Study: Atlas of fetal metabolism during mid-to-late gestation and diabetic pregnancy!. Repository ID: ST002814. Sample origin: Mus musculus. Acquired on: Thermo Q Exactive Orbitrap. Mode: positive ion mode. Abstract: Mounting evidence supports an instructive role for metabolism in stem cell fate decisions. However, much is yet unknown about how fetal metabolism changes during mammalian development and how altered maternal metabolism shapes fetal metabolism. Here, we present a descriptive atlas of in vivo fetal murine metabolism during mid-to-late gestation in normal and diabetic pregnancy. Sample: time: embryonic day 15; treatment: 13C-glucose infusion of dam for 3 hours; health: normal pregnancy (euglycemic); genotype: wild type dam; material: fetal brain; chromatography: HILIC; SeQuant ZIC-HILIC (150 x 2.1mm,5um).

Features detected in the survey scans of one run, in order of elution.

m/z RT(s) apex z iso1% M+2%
167.0833 243 1.3e5 - - -
212.1770 243 1.1e5 - - -
188.0678 243 1.1e5 - - -
144.0654 243 1.0e5 - - -
210.0499 243 7.3e4 - - -
131.0491 243 5.3e4 - - -
118.0653 243 4.7e4 - - -
207.1128 243 3.8e4 - - -
244.0630 243 3.6e4 - - -
212.1374 243 3.1e4 - - -
410.1732 243 2.7e4 - - -
180.0325 243 2.7e4 - - -
437.1684 243 2.6e4 - - -
352.1226 243 2.6e4 - - -
77.0385 243 2.3e4 - - -
107.0493 243 2.1e4 - - -
269.1489 243 2.1e4 - - -
248.0636 243 2.0e4 - - -
446.0689 243 1.9e4 - - -
184.0578 243 1.6e4 - - -
383.1799 243 1.6e4 - - -
154.9901 243 1.5e4 - - -
478.2533 243 1.3e4 - - -
308.0903 243 1.1e4 - - -
166.1439 246 2.3e5 1 17 -
166.0306 246 2.1e5 1 18 -
166.0933 246 1.8e5 - - -
166.1092 246 1.4e5 - - -
166.0955 246 8.3e4 - - -
149.0595 246 8.1e4 - - -
184.1176 246 7.7e4 - - -
166.0573 246 6.9e4 - - -
190.0861 246 5.6e4 - - -
478.1454 246 5.3e4 - - -
212.1083 246 4.0e4 - - -
212.0538 246 3.0e4 - - -
472.1804 246 3.0e4 - - -
247.0918 246 2.8e4 - - -
91.0540 246 2.4e4 - - -
246.1444 246 2.3e4 - - -
624.2098 246 2.3e4 - - -
327.1545 246 2.1e4 - - -
120.0468 246 2.0e4 - - -
169.1333 246 1.6e4 - - -
122.0601 246 1.6e4 - - -
198.0884 246 1.5e4 - - -
226.1068 246 1.1e4 - - -
245.0763 249 5.4e4 - - -
242.1574 249 4.7e4 - - -
302.1589 249 4.2e4 - - -
189.0729 249 4.2e4 - - -
174.0757 249 3.7e4 - - -
200.1278 249 3.2e4 - - -
150.0760 249 2.3e4 - - -
294.1539 249 2.1e4 - - -
212.0706 249 1.8e4 - - -
166.0503 249 1.7e4 - - -
480.1611 249 1.4e4 - - -
374.1046 249 1.4e4 - - -
119.0702 252 1.0e5 - - -
252.1243 252 5.3e4 - - -
159.0624 252 3.9e4 - - -
269.0736 252 3.2e4 - - -
255.1339 252 2.7e4 - - -
115.0584 252 2.6e4 - - -
406.1325 252 1.9e4 - - -
281.1394 252 1.9e4 - - -
301.1387 252 1.8e4 - - -
139.0977 252 1.7e4 - - -
138.0840 255 7.8e4 - - -
258.0805 255 7.0e4 - - -
250.1041 255 5.4e4 - - -
227.1384 255 4.3e4 - - -
137.0385 255 3.9e4 - - -
254.1398 255 3.7e4 - - -
101.0600 255 3.0e4 - - -
330.0587 255 2.7e4 - - -
298.1660 255 2.6e4 - - -
299.1625 255 2.3e4 - - -
211.1082 255 2.2e4 - - -
168.1226 255 2.1e4 - - -
203.1024 255 2.1e4 - - -
137.0872 258 6.1e4 - - -
154.0721 258 4.5e4 - - -
129.1023 258 4.1e4 - - -
137.0236 258 2.1e4 - - -
182.1034 258 2.0e4 - - -
208.0983 258 1.7e4 - - -
200.0539 258 1.7e4 - - -
251.1277 258 1.5e4 - - -
212.0841 262 1.3e5 - - -
138.0427 262 1.2e5 - - -
268.1747 262 1.0e5 - - -
293.1699 262 3.1e4 - - -
297.1800 262 2.9e4 - - -
362.1197 262 2.5e4 - - -
301.1699 262 2.1e4 - - -
147.1014 262 2.0e4 - - -
85.0281 265 1.3e5 - - -
212.1119 265 1.1e5 - - -
137.0400 265 7.9e4 - - -
213.0939 265 7.3e4 - - -
158.0810 265 7.3e4 - - -
148.0965 265 5.1e4 - - -
137.0511 265 4.9e4 - - -
137.0291 265 4.6e4 - - -
350.1436 265 3.1e4 - - -
298.1850 265 3.1e4 - - -
164.0371 265 2.9e4 - - -
438.1957 265 2.6e4 - - -
137.0678 265 1.8e4 - - -
231.1075 268 1.0e5 - - -
137.0030 268 9.8e4 - - -
200.1757 268 9.6e4 - - -
132.1085 268 9.5e4 - - -
136.0755 268 6.2e4 - - -
326.1804 268 5.9e4 - - -
601.3329 268 4.9e4 - - -
173.1282 268 4.7e4 - - -
176.0915 268 4.5e4 - - -
247.0474 268 2.9e4 - - -
186.0869 268 2.7e4 - - -
275.1592 268 2.6e4 - - -
89.1077 268 2.6e4 - - -
258.0941 268 2.4e4 - - -
351.2116 268 2.4e4 - - -
162.0213 268 2.3e4 - - -
233.1129 268 2.3e4 - - -
206.0504 271 2.4e5 - - -
370.2327 271 2.4e5 1 21 -
231.0735 271 2.2e5 - - -
192.0651 271 1.8e5 - - -
345.1296 271 1.8e5 - - -
295.0656 271 1.2e5 - - -
168.0764 271 9.3e4 - - -
420.1788 271 7.3e4 - - -
267.1331 271 6.3e4 - - -
197.0780 271 6.0e4 - - -
197.1126 271 5.3e4 - - -
273.0836 271 4.7e4 - - -
176.0656 271 4.4e4 - - -
269.1366 271 4.1e4 - - -
263.1959 271 3.9e4 - - -
232.1284 271 3.5e4 - - -
221.0914 271 3.0e4 - - -
106.0865 271 2.9e4 - - -
274.1753 271 2.7e4 - - -
413.3724 271 2.6e4 - - -
95.0607 271 1.2e4 - - -
132.1059 275 2.1e5 - - -
175.0014 275 2.0e5 - - -
204.0825 275 1.7e5 - - -
206.2100 275 1.7e5 - - -
198.0870 275 1.3e5 - - -
204.1035 275 1.3e5 - - -
204.1384 275 1.2e5 - - -
145.0493 275 1.0e5 - - -
514.3109 275 6.9e4 - - -
307.1504 275 6.9e4 - - -
207.1262 275 5.6e4 - - -
342.3105 275 5.5e4 - - -
100.1116 275 4.8e4 - - -
210.0787 275 4.6e4 - - -
206.1686 275 4.6e4 - - -
121.0365 275 4.4e4 - - -
321.0412 275 3.3e4 - - -
252.1436 275 2.8e4 - - -
256.0961 275 2.5e4 - - -
144.1470 275 2.5e4 - - -
444.2691 275 2.4e4 - - -
416.2590 275 2.1e4 - - -
350.1912 278 1.6e5 1 35 27
165.0860 278 1.3e5 - - -
76.0762 278 1.1e5 - - -
244.0890 278 1.1e5 - - -
102.0665 278 9.4e4 - - -
122.0691 278 7.7e4 - - -
102.0907 278 7.0e4 - - -
161.0917 278 4.4e4 - - -
184.0577 278 4.4e4 - - -
147.0559 278 3.5e4 - - -
322.1599 278 3.3e4 - - -
300.1205 278 2.8e4 - - -
354.2842 278 2.4e4 - - -
91.2862 278 2.2e4 - - -
206.1621 281 2.5e5 - - -
241.0790 281 2.4e5 1 29 23
204.0872 281 2.4e5 - - -
206.1394 281 1.9e5 - - -
204.1357 281 1.6e5 - - -
221.1037 281 1.3e5 - - -
257.0528 281 4.2e4 - - -
201.1956 281 4.1e4 - - -
204.3663 281 2.3e4 - - -
115.1231 281 2.2e4 - - -
220.1003 284 1.5e5 - - -
204.1427 284 1.5e5 - - -
118.0794 284 1.4e5 - - -
204.1069 284 1.3e5 - - -
186.1123 284 1.1e5 - - -
132.1122 284 9.4e4 - - -
344.1923 284 7.0e4 - - -
353.2011 284 5.9e4 - - -
190.0821 284 4.7e4 - - -
121.1069 284 3.8e4 - - -
131.0533 284 3.5e4 - - -
324.1280 284 3.2e4 - - -
399.0183 284 3.1e4 - - -
146.1649 284 3.0e4 - - -
206.2061 287 1.8e5 - - -
118.1052 287 1.5e5 - - -
193.0945 287 1.3e5 - - -
132.0949 287 1.1e5 - - -
132.0807 287 1.0e5 - - -
150.0500 287 9.1e4 - - -
204.1654 287 8.1e4 - - -
204.1002 287 7.7e4 - - -
202.1184 287 6.4e4 - - -
132.1233 287 5.5e4 - - -
413.1402 287 5.1e4 - - -
214.1260 287 4.5e4 - - -
302.2067 287 1.8e4 - - -
118.0936 291 2.3e5 - - -
118.0950 291 2.2e5 - - -
320.1809 291 1.2e5 - - -
321.2010 291 8.5e4 - - -
164.0915 291 7.9e4 - - -
132.0910 291 6.2e4 - - -
248.1693 291 4.9e4 - - -
150.0684 291 4.2e4 - - -
299.3047 291 3.5e4 - - -
235.1647 294 2.3e5 - - -
291.0693 294 2.2e5 - - -
130.0498 294 1.8e5 - - -
211.0686 294 1.5e5 - - -
150.0631 294 1.3e5 - - -
307.0431 294 1.1e5 - - -
418.1380 294 1.0e5 - - -
150.0760 294 1.0e5 - - -
338.1369 294 9.8e4 - - -
187.1075 294 9.5e4 - - -
400.1818 294 9.4e4 - - -
151.0550 294 8.9e4 - - -
388.1887 294 8.2e4 - - -
172.0399 294 8.1e4 - - -
176.1391 294 7.1e4 - - -
150.0328 294 7.0e4 - - -
368.1476 294 6.3e4 - - -
194.0220 294 5.3e4 - - -
416.0269 294 3.2e4 - - -
155.0447 294 3.1e4 - - -
193.1333 294 2.7e4 - - -
191.1022 294 2.5e4 - - -
132.0833 297 1.8e5 - - -
102.0553 297 6.5e4 - - -
74.0606 297 2.9e4 - - -
192.0969 297 2.9e4 - - -
532.2671 297 2.8e4 - - -
150.0519 300 2.3e5 - - -
118.1035 300 2.2e5 - - -
150.0531 300 1.7e5 - - -
341.1347 300 8.2e4 - - -
209.0682 300 5.9e4 - - -
217.1177 300 5.8e4 - - -
205.0179 300 5.7e4 - - -
236.0724 300 4.9e4 - - -
445.1634 300 4.5e4 - - -
74.0236 300 2.4e4 - - -
243.0525 303 2.0e5 - - -
118.0959 303 1.1e5 - - -
212.0585 303 1.1e5 - - -
118.0758 303 9.8e4 - - -
152.0471 303 9.2e4 - - -
212.0822 303 8.9e4 - - -
118.0660 303 7.7e4 - - -
375.2017 303 6.3e4 - - -
249.0605 303 5.8e4 - - -
354.1470 303 5.8e4 - - -
146.0599 306 2.4e5 - - -
144.0806 306 1.5e5 - - -
119.0162 306 1.1e5 - - -
159.0915 306 9.0e4 - - -
136.0425 306 8.0e4 - - -
170.0597 306 5.8e4 - - -
372.1501 306 5.2e4 - - -
106.0501 306 4.8e4 - - -
134.0761 306 2.3e4 - - -
169.1221 306 1.8e4 - - -
275.1593 306 1.7e4 - - -
473.1770 309 1.8e5 1 23 -
205.1738 309 6.9e4 - - -
308.1595 309 5.3e4 - - -
205.1065 309 5.2e4 - - -
138.0368 309 4.8e4 - - -
172.0601 309 4.8e4 - - -
443.2281 309 4.0e4 - - -
138.0975 309 3.3e4 - - -
134.1002 309 3.1e4 - - -
363.1408 309 3.0e4 - - -
134.1584 309 2.6e4 - - -
147.0763 313 1.3e5 - - -
132.0655 313 1.3e5 - - -
114.0551 313 9.7e4 - - -
327.0070 313 6.4e4 - - -
191.0549 313 5.8e4 - - -
423.1820 313 5.4e4 - - -
129.0659 313 3.9e4 - - -
336.1758 313 3.1e4 - - -
214.1262 313 3.0e4 - - -
310.1754 313 2.1e4 - - -
205.0818 316 1.8e5 1 17 13
245.1603 316 1.3e5 1 11 -
212.1031 316 8.9e4 - - -
139.0499 316 7.6e4 - - -
245.0156 316 6.6e4 - - -
205.0658 316 5.7e4 - - -
218.1132 316 5.5e4 - - -
136.0214 316 5.1e4 - - -
149.0638 316 4.5e4 - - -
448.1817 316 4.3e4 - - -
138.0116 316 4.0e4 - - -
512.1721 316 3.7e4 - - -
199.0632 316 3.4e4 - - -
406.1807 316 2.8e4 - - -
354.1320 316 2.8e4 - - -
420.1965 316 2.3e4 - - -
325.1598 316 1.8e4 - - -
409.1718 316 1.8e4 - - -
83.0609 316 1.5e4 - - -
155.1065 316 1.5e4 - - -
212.0621 319 1.8e5 - - -
261.1438 319 1.4e5 - - -
212.0106 319 1.2e5 - - -
201.0204 319 7.6e4 - - -
192.0500 319 7.3e4 - - -
301.0107 319 6.9e4 - - -
428.0799 319 5.4e4 - - -
261.0841 319 5.1e4 - - -
483.1182 319 5.0e4 - - -
212.0516 319 4.4e4 - - -
208.0918 319 3.8e4 - - -
184.0716 319 3.7e4 - - -
656.1471 319 3.5e4 - - -
244.0520 319 3.2e4 - - -
410.1229 319 3.1e4 - - -
182.0480 319 2.9e4 - - -
342.2014 319 2.9e4 - - -
244.1905 319 2.9e4 - - -
538.0943 319 2.8e4 - - -
82.9890 319 2.5e4 - - -
244.1173 319 2.5e4 - - -
228.1954 319 2.5e4 - - -
165.0309 319 2.4e4 - - -
509.1151 319 2.4e4 - - -
104.0592 319 2.3e4 - - -
124.0969 319 2.2e4 - - -
426.1856 319 1.9e4 - - -
616.0713 319 1.7e4 - - -
147.1014 319 1.4e4 - - -
213.1228 322 1.8e5 - - -
212.0841 322 1.7e5 - - -
224.1125 322 1.5e5 1 12 10
279.0289 322 1.4e5 - - -
371.1569 322 1.3e5 - - -
239.0076 322 1.2e5 - - -
212.1254 322 9.4e4 - - -
445.0602 322 8.9e4 - - -
232.0939 322 7.1e4 - - -
295.1282 322 6.9e4 - - -
409.0821 322 5.7e4 - - -
119.0703 322 5.2e4 - - -
322.0518 322 5.1e4 - - -
431.0639 322 4.9e4 - - -
501.0554 322 4.8e4 - - -
412.1390 322 4.8e4 - - -
623.1215 322 4.6e4 - - -
195.0877 322 4.3e4 - - -
212.1360 322 4.1e4 - - -
527.0521 322 3.8e4 - - -
245.0893 322 3.6e4 - - -
244.0794 322 3.6e4 - - -
212.0781 322 3.6e4 - - -
631.1091 322 3.5e4 - - -
439.0530 322 3.4e4 - - -
217.1067 322 3.4e4 - - -
382.0920 322 3.4e4 - - -
509.0412 322 3.4e4 - - -
260.0693 322 3.2e4 - - -
512.0982 322 3.1e4 - - -
101.0600 322 3.0e4 - - -
246.1094 322 2.9e4 - - -
287.0147 322 2.9e4 - - -
634.1652 322 2.6e4 - - -
452.1226 322 2.5e4 - - -
186.0759 322 2.5e4 - - -
238.1279 322 2.3e4 - - -
408.0869 322 2.3e4 - - -
653.0898 322 2.3e4 - - -
605.0284 322 1.9e4 - - -
706.5361 322 1.8e4 - - -
